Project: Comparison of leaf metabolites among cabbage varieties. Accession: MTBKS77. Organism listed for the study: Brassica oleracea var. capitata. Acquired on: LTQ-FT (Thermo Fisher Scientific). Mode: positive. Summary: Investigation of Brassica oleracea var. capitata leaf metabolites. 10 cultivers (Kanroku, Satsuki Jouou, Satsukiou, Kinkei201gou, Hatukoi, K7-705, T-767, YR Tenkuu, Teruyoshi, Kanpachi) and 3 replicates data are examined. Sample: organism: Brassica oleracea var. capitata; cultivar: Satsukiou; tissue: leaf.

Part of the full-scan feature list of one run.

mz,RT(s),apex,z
709.496,2444,1.4e4,-
376.287,2444,1.1e4,-
848.538,2444,8.1e3,-
469.362,2444,7.9e3,-
702.474,2444,6.4e3,-
664.463,2446,1.3e4,-
608.268,2448,1.4e4,-
338.346,2448,1.2e4,-
686.453,2448,6.8e3,-
709.510,2448,6.0e3,-
811.440,2448,6.0e3,-
551.351,2449,2.5e4,-
224.185,2449,1.1e4,-
810.454,2449,1.0e4,-
665.494,2451,2.6e4,-
1119.650,2451,1.8e4,-
495.114,2451,1.8e4,-
376.021,2451,1.4e4,-
545.944,2451,1.4e4,-
852.561,2451,1.3e4,-
378.018,2451,1.2e4,-
1124.756,2451,9.8e3,-
779.577,2451,5.5e3,-
339.345,2453,3.4e4,-
710.471,2453,1.2e4,-
391.284,2453,8.7e3,-
541.281,2455,3.1e4,-
599.503,2457,7.9e3,-
726.471,2457,5.7e3,-
699.460,2459,1.1e4,-
309.990,2459,7.3e3,-
377.046,2460,9.9e3,-
382.029,2462,3.5e4,-
338.334,2462,1.5e4,-
811.905,2464,1.1e4,-
284.331,2466,3.2e4,-
540.927,2466,1.1e4,-
381.027,2466,6.8e3,-
249.206,2468,1.8e4,-
685.467,2468,1.5e4,-
834.541,2468,1.2e4,-
708.435,2468,7.9e3,-
381.035,2470,3.8e4,-
454.291,2470,3.3e4,-
253.086,2470,2.6e4,-
779.502,2470,2.3e4,-
778.574,2470,1.1e4,-
338.348,2470,7.7e3,-
778.558,2471,2.1e4,-
713.504,2471,1.2e4,-
709.496,2471,1.2e4,-
595.472,2471,1.1e4,-
540.959,2471,8.2e3,-
778.523,2473,3.8e4,1
727.331,2473,7.3e3,-
541.281,2475,4.0e4,-
609.302,2475,3.1e4,-
710.451,2475,8.8e3,-
540.595,2475,6.2e3,-
419.315,2477,2.3e4,-
1123.719,2477,1.9e4,-
249.206,2477,1.5e4,-
779.562,2477,1.2e4,-
454.279,2477,9.6e3,-
609.315,2477,8.0e3,-
1139.568,2477,7.4e3,-
1317.752,2479,1.2e4,-
378.018,2479,1.1e4,-
376.288,2479,9.0e3,-
686.454,2479,7.6e3,-
848.539,2481,8.4e3,-
836.537,2483,1.7e4,-
359.261,2483,1.1e4,-
611.263,2483,6.1e3,-
339.345,2484,3.2e4,-
810.939,2484,1.7e4,-
725.440,2484,9.6e3,-
223.511,2484,7.8e3,-
780.545,2486,4.1e4,1
609.238,2486,1.1e4,-
266.232,2488,4.0e4,-
382.029,2488,2.5e4,-
253.086,2488,2.1e4,-
728.365,2488,1.1e4,-
778.499,2490,4.6e4,-
695.465,2490,3.3e4,-
812.420,2490,1.3e4,-
818.396,2490,1.2e4,-
1120.655,2490,8.8e3,-
695.430,2490,7.7e3,-
1124.755,2492,9.2e3,-
565.349,2492,9.1e3,-
833.501,2492,8.2e3,-
1123.718,2493,2.0e4,-
574.491,2493,1.2e4,-
778.468,2493,1.1e4,-
1146.756,2493,1.0e4,-
381.035,2495,3.8e4,-
709.466,2495,1.3e4,-
709.496,2495,1.2e4,-
